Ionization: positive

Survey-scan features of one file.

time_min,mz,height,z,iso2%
16.50,788.614,3.3e2,1,30
16.50,517.440,2.1e2,-,-
16.50,467.419,1.9e2,-,-
16.50,483.426,1.8e2,-,-
16.50,615.509,1.8e2,-,-
16.51,658.525,2.0e2,-,-
16.51,702.557,1.8e2,-,-
16.51,543.449,1.8e2,-,-
16.52,619.540,1.8e2,-,-
16.53,744.586,4.3e2,1,-
16.54,101.070,4.3e2,-,-
16.54,535.480,2.0e2,-,-
16.54,536.499,2.0e2,-,-
16.54,592.561,1.8e2,-,-
16.56,700.564,5.0e2,-,-
16.56,701.575,2.3e2,-,-
16.56,468.400,1.9e2,-,-
16.56,602.536,1.7e2,-,-
16.57,447.334,3.5e2,-,-
16.57,658.538,2.4e2,-,-
16.57,549.483,2.0e2,-,-
16.57,563.496,1.9e2,-,-
16.57,467.424,1.7e2,-,-
16.58,533.469,2.0e2,-,-
16.58,454.381,2.0e2,-,-
16.58,632.568,1.7e2,-,-
16.59,656.537,4.9e2,1,-
16.59,545.466,1.8e2,-,-
16.59,467.415,1.8e2,-,-
16.59,445.335,1.8e2,-,-
16.60,576.513,2.1e2,-,-
16.60,565.500,2.1e2,-,-
16.60,561.482,2.0e2,-,-
16.61,612.510,4.6e2,1,-
16.61,593.528,2.2e2,-,-
16.61,615.513,2.0e2,-,-
16.61,564.529,1.9e2,-,-
16.61,607.545,1.9e2,-,-
16.62,573.468,2.7e2,-,-
16.63,568.484,4.4e2,1,-
16.63,614.506,2.7e2,-,-
16.64,574.477,2.2e2,-,-
16.64,582.500,1.7e2,-,-
16.65,531.452,2.2e2,-,-
16.65,603.520,1.9e2,-,-
16.65,609.555,1.7e2,-,-
16.66,538.496,2.4e2,-,-
16.66,574.487,2.2e2,-,-
16.66,570.471,2.2e2,-,-
16.66,605.530,2.1e2,-,-
16.67,524.461,3.9e2,-,-
16.67,525.461,2.6e2,-,-
16.67,591.516,2.1e2,-,-
16.67,563.493,2.0e2,-,-
16.68,482.426,1.8e2,-,-
16.68,485.380,2.3e2,-,-
16.68,480.429,2.3e2,-,-
16.68,494.448,1.9e2,-,-
16.68,527.433,1.9e2,-,-
16.68,495.454,1.7e2,-,-
16.69,485.386,2.3e2,1,84
16.70,392.288,5.9e2,-,-
16.70,413.266,5.6e2,1,-
16.70,149.023,4.5e2,1,-
16.70,803.551,2.8e2,-,-
16.71,279.159,2.6e2,-,-
16.71,562.506,1.8e2,-,-
16.72,607.546,1.8e2,-,-
16.73,524.479,2.3e2,-,-
16.73,525.467,2.0e2,-,-
16.73,468.406,1.9e2,-,-
16.73,617.512,1.9e2,-,-
16.73,604.551,1.9e2,-,-
16.73,618.560,1.7e2,-,-
16.73,371.313,2.7e2,1,-
16.73,517.434,2.0e2,-,-
16.73,576.524,1.8e2,-,-
16.74,569.481,1.9e2,-,-
16.75,600.505,1.8e2,-,-
16.76,592.551,1.9e2,-,-
16.76,563.502,1.9e2,-,-
16.76,583.502,1.8e2,-,-
16.76,600.495,1.7e2,-,-
16.76,552.529,1.7e2,-,-
16.77,578.549,2.0e2,-,-
16.77,567.498,2.0e2,-,-
16.78,551.492,2.1e2,-,-
16.79,605.528,1.9e2,-,-
16.80,610.185,1.3e3,1,46
16.80,624.203,2.2e2,1,52
16.83,525.463,2.0e2,-,-
16.84,579.513,2.3e2,-,-
16.84,582.547,1.9e2,-,-
16.84,508.466,1.8e2,-,-
16.84,591.518,2.2e2,-,-
16.84,566.551,1.7e2,-,-
16.85,596.557,2.1e2,-,-
16.85,590.539,2.0e2,-,-
16.85,618.553,2.0e2,-,-
16.85,646.584,1.9e2,-,-
16.86,578.537,2.1e2,-,-
16.86,535.476,2.0e2,-,-
16.86,607.541,2.0e2,-,-
16.86,622.586,1.9e2,-,-
16.87,616.516,2.2e2,-,-
16.87,549.486,2.1e2,-,-
16.87,620.578,1.9e2,-,-
16.87,644.557,1.9e2,-,-
16.87,548.491,1.7e2,-,-
16.88,531.449,2.2e2,-,-
16.88,603.520,2.1e2,-,-
16.88,600.501,2.0e2,-,-
16.88,602.528,1.9e2,-,-
16.88,559.475,1.9e2,-,-
16.88,548.499,1.8e2,-,-
16.88,634.597,1.7e2,-,-
16.90,610.567,2.1e2,-,-
16.90,571.472,1.9e2,-,-
16.91,594.555,2.4e2,-,-
16.91,589.508,2.0e2,-,-
16.91,481.431,1.9e2,-,-
16.91,599.511,1.7e2,-,-
16.92,634.589,1.9e2,-,-
16.93,590.532,2.0e2,-,-
16.94,467.425,1.7e2,-,-
16.95,581.520,2.3e2,-,-
16.95,565.507,1.9e2,-,-
16.96,624.585,1.8e2,-,-
16.96,468.409,1.7e2,-,-
16.97,536.165,1.0e3,1,39
16.97,658.528,2.3e2,-,-
16.99,616.527,2.3e2,-,-
16.99,567.506,2.1e2,-,-
17.00,585.485,1.9e2,-,-
17.00,524.474,1.9e2,-,-
17.00,764.544,1.7e2,-,-
17.00,534.478,1.7e2,-,-
17.02,495.450,1.7e2,-,-
17.03,481.439,2.3e2,-,-
17.03,702.218,2.1e2,-,-
17.03,623.564,2.0e2,-,-
17.03,627.523,1.8e2,-,-
17.04,528.423,2.4e2,-,-
17.04,549.491,2.2e2,-,-
17.05,614.503,2.8e2,-,-
17.05,561.478,2.4e2,-,-
17.05,562.501,2.1e2,-,-
17.05,613.520,2.0e2,-,-
17.05,628.534,2.0e2,-,-
17.05,583.499,2.0e2,-,-
17.05,524.487,1.9e2,-,-
17.05,637.567,1.9e2,-,-
17.05,508.467,1.7e2,-,-
17.05,700.585,1.7e2,-,-
17.06,675.677,2.7e3,1,16
17.06,505.441,3.0e2,-,-
17.06,340.361,3.0e2,-,-
17.06,573.477,2.6e2,-,-
17.06,605.536,2.4e2,-,-
17.06,575.485,2.4e2,-,-
17.06,603.517,2.3e2,-,-
17.06,597.511,2.2e2,-,-
17.06,523.483,2.1e2,-,-
17.06,624.578,2.1e2,-,-
17.06,496.449,1.9e2,-,-
17.06,596.505,1.9e2,-,-
17.06,569.478,1.9e2,-,-
17.06,447.362,1.9e2,-,-
17.06,339.336,1.9e3,-,-
17.06,338.781,1.2e3,-,-
17.06,338.874,1.1e3,-,-
17.06,321.315,4.3e2,-,-
17.06,228.195,3.6e2,-,-
17.06,503.424,2.9e2,-,-
17.06,493.441,2.8e2,-,-
17.06,579.515,2.8e2,-,-
17.06,601.505,2.7e2,-,-
17.06,593.527,2.7e2,-,-
17.06,589.508,2.6e2,-,-
17.06,591.514,2.6e2,-,-
17.06,482.421,2.5e2,-,-
17.06,507.455,2.5e2,-,-
17.06,564.526,2.5e2,-,-
17.06,547.488,2.2e2,-,-
17.06,473.375,2.0e2,-,-
17.06,445.329,1.9e2,-,-
17.06,633.553,1.9e2,-,-
17.06,670.575,1.9e2,-,-
17.06,659.541,1.7e2,-,-
17.07,489.404,2.8e2,-,-
17.07,551.487,2.6e2,-,-
17.07,577.507,2.5e2,-,-
17.07,619.535,2.5e2,-,-
17.07,630.550,2.2e2,-,-
17.07,562.511,2.2e2,-,-
17.07,632.576,2.2e2,-,-
17.07,487.387,2.0e2,-,-
17.07,449.380,1.9e2,-,-
17.07,473.375,1.9e2,-,-
17.07,560.490,1.8e2,-,-
